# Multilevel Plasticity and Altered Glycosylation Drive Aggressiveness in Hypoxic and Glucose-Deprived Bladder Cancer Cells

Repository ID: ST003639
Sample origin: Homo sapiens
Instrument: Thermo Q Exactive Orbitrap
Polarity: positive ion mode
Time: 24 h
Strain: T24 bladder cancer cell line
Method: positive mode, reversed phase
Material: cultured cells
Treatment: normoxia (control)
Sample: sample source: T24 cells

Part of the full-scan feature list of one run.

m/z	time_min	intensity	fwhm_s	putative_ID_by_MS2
125.986	0.10	3.7e6	39
141.959	0.13	1.1e7	38
113.966	0.13	4.6e5	6
171.993	0.19	2.4e6	40
120.024	0.43	7.3e6	35
102.013	0.43	3.6e6	35
79.022	0.45	4.2e6	40
136.022	0.47	2.2e7	42	C7H6NS+
150.037	0.49	1.9e6	42
148.977	0.58	3.2e6	17
128.951	0.60	4.2e6	40
163.039	0.65	6.1e6	40
255.938	0.65	4.3e5	8
110.009	0.67	4.8e6	7
82.538	0.67	4.4e6	8
128.019	0.67	4.4e6	7
84.081	0.67	3.3e6	42	C5H10N+
151.035	0.67	3.2e6	7
123.041	0.67	3.1e6	7
149.953	0.67	1.9e6	8
100.025	0.67	1.5e6	7
82.014	0.67	1.2e6	7
73.533	0.67	1.1e6	7
151.950	0.67	1.1e6	7
94.046	0.67	9.9e5	8
83.536	0.67	7.0e5	8
244.947	0.67	6.9e5	7
111.010	0.67	6.5e5	7
190.979	0.67	6.3e5	7
83.038	0.67	6.1e5	5
129.020	0.67	5.9e5	7
89.108	0.67	4.1e5	7
152.036	0.67	3.9e5	7
124.041	0.67	3.8e5	8
192.976	0.67	3.6e5	7
105.963	0.67	3.6e5	7
188.176	0.69	4.2e6	8	N1-Acetylspermidine, C9H21N3O [M+H]+
146.165	0.69	3.6e6	11	spermidine, C7H19N3 [M+H]+
129.139	0.69	6.3e5	11
83.038	0.69	5.3e5	7
112.112	0.69	3.5e5	11
147.113	0.71	3.2e6	5
130.086	0.71	2.8e6	5
156.077	0.71	1.2e6	8
301.141	0.73	3.0e6	8
217.047	0.73	2.4e6	8
241.068	0.73	1.2e6	8
157.083	0.73	5.6e5	8
191.077	0.73	4.8e5	5
239.162	0.73	4.4e5	7
185.115	0.73	4.3e5	8
129.052	0.73	3.6e5	8
226.951	0.76	1.2e7	5
155.068	0.76	2.8e6	7
104.106	0.76	2.7e6	4
158.964	0.76	2.5e6	5
106.951	0.76	9.6e5	5
136.073	0.76	8.7e5	8
317.115	0.76	8.3e5	7
101.004	0.76	5.5e5	7
219.083	0.76	5.1e5	7
197.101	0.78	5.1e5	7
105.111	0.80	8.3e6	5
203.052	0.80	8.0e6	5
175.119	0.80	6.9e6	9	Arginine, C6H14N4O2 [M+H]+
206.055	0.80	5.6e6	5
164.930	0.80	2.3e6	6
80.948	0.80	1.7e6	5
112.896	0.80	1.7e6	4
180.904	0.80	1.4e6	6
104.079	0.80	1.2e6	4
219.026	0.80	1.1e6	5
96.922	0.80	1.1e6	5
155.043	0.80	9.1e5	5
265.112	0.80	7.5e5	5	C12H17N4OS+
104.111	0.80	6.9e5	5
177.025	0.80	6.4e5	5
82.945	0.80	5.8e5	5
222.888	0.80	5.3e5	5
114.893	0.80	4.9e5	4
104.101	0.80	4.0e5	4
98.919	0.80	3.7e5	5
137.071	0.82	2.2e7	9
162.112	0.82	1.5e7	8	C7H16NO3+
184.073	0.82	1.2e7	8	C7H15KNO2+
148.060	0.82	8.2e6	6	glutamic acid, C5H9NO4 [M+H]+
130.050	0.82	3.3e6	9
142.948	0.82	2.2e6	11
90.055	0.82	2.0e6	6
192.024	0.82	1.6e6	5
170.042	0.82	1.4e6	5
221.186	0.82	1.3e6	4
169.986	0.82	6.4e5	5
120.066	0.82	5.9e5	6
102.055	0.82	5.1e5	8
133.061	0.82	5.0e5	8
207.998	0.82	4.4e5	4
104.107	0.84	9.0e7	6
132.077	0.84	6.9e7	8
118.086	0.84	1.2e7	9
146.117	0.84	5.2e6	5	C7H16NO2+
84.081	0.84	4.3e6	6	C5H10N+
98.985	0.84	2.6e6	8
138.052	0.84	1.0e6	4
249.156	0.84	9.1e5	4
126.022	0.84	7.2e5	8
133.074	0.84	7.2e5	9
133.086	0.84	6.4e5	138	C6H13O3+
114.066	0.84	5.6e5	13
134.045	0.84	4.5e5	8
365.105	0.84	4.1e5	6
262.907	0.84	3.8e5	11
158.922	0.84	3.7e5	11
116.071	0.86	7.0e7	5
80.050	0.86	5.4e6	5
112.051	0.86	2.2e6	5
70.066	0.86	1.2e6	6
131.118	0.86	1.2e6	6
244.093	0.86	6.3e5	4
370.052	0.86	6.1e5	5
266.074	0.86	4.5e5	4
282.048	0.86	3.9e5	4
144.102	0.86	3.9e5	8
347.025	0.86	3.6e5	5
137.046	0.89	3.7e7	5
308.091	0.89	1.4e7	4
159.028	0.89	6.3e6	4
330.073	0.89	4.5e6	4
348.070	0.89	2.4e6	5
175.002	0.89	2.3e6	5
123.055	0.89	2.2e6	11	C6H6N2O [M+H]+
122.097	0.89	2.1e6	5
182.081	0.89	2.1e6	4
150.058	0.89	1.9e6	8
162.076	0.89	1.3e6	5
133.032	0.89	1.0e6	8
113.035	0.89	9.4e5	5
352.055	0.89	9.1e5	4
364.065	0.89	8.5e5	4
136.076	0.89	7.3e5	9
307.044	0.89	6.8e5	4
291.070	0.89	6.8e5	4
295.066	0.89	6.6e5	4
344.058	0.89	6.6e5	4
248.149	0.89	6.1e5	4
241.154	0.89	6.0e5	4
165.055	0.89	4.8e5	5
322.077	0.89	4.8e5	4
72.081	0.89	4.6e5	8
218.139	0.89	4.6e5	4
268.104	0.89	4.1e5	8
386.047	0.89	3.8e5	4
136.061	0.89	3.7e5	5
132.102	0.91	3.3e6	6	C6H14NO2+
79.022	0.91	2.6e6	15
111.092	0.91	7.2e5	242
86.097	0.91	6.8e5	6
125.986	0.93	5.7e5	6
74.061	0.93	5.2e5	226
115.076	0.93	3.6e5	97
234.956	0.97	4.9e5	13
172.956	0.99	1.5e6	17
193.930	0.99	1.2e6	22
177.958	0.99	8.7e5	17
102.128	1.01	2.3e6	53
134.039	1.01	1.4e6	13
127.979	1.01	1.1e6	12
123.041	1.01	5.3e5	13
181.979	1.01	5.0e5	14
199.990	1.01	4.7e5	14
102.034	1.01	4.4e5	13
154.990	1.04	1.9e6	12
110.020	1.04	9.3e5	12
149.940	1.04	6.0e5	22
111.024	1.04	3.9e5	20
98.513	1.06	3.3e6	13
143.040	1.06	2.5e6	13
89.507	1.06	1.5e6	13
131.930	1.06	1.4e6	23
133.927	1.06	4.6e5	23
126.956	1.14	3.7e5	25
128.951	1.17	5.6e6	31
172.977	1.19	1.4e6	13
146.961	1.19	7.1e5	23
148.977	1.21	1.9e6	38
128.019	1.21	6.3e5	78
127.112	1.21	3.7e5	289
141.959	1.23	9.2e6	42
163.039	1.23	5.3e6	54
159.969	1.23	1.9e6	57
158.961	1.23	1.4e6	46
121.065	1.23	9.6e5	140
110.009	1.23	7.0e5	380
79.019	1.23	5.9e5	46
139.963	1.23	5.6e5	241
155.974	1.23	5.0e5	85
158.972	1.23	3.6e5	62
79.022	1.25	2.8e6	40
103.039	1.25	2.2e6	27
140.962	1.25	1.8e6	383
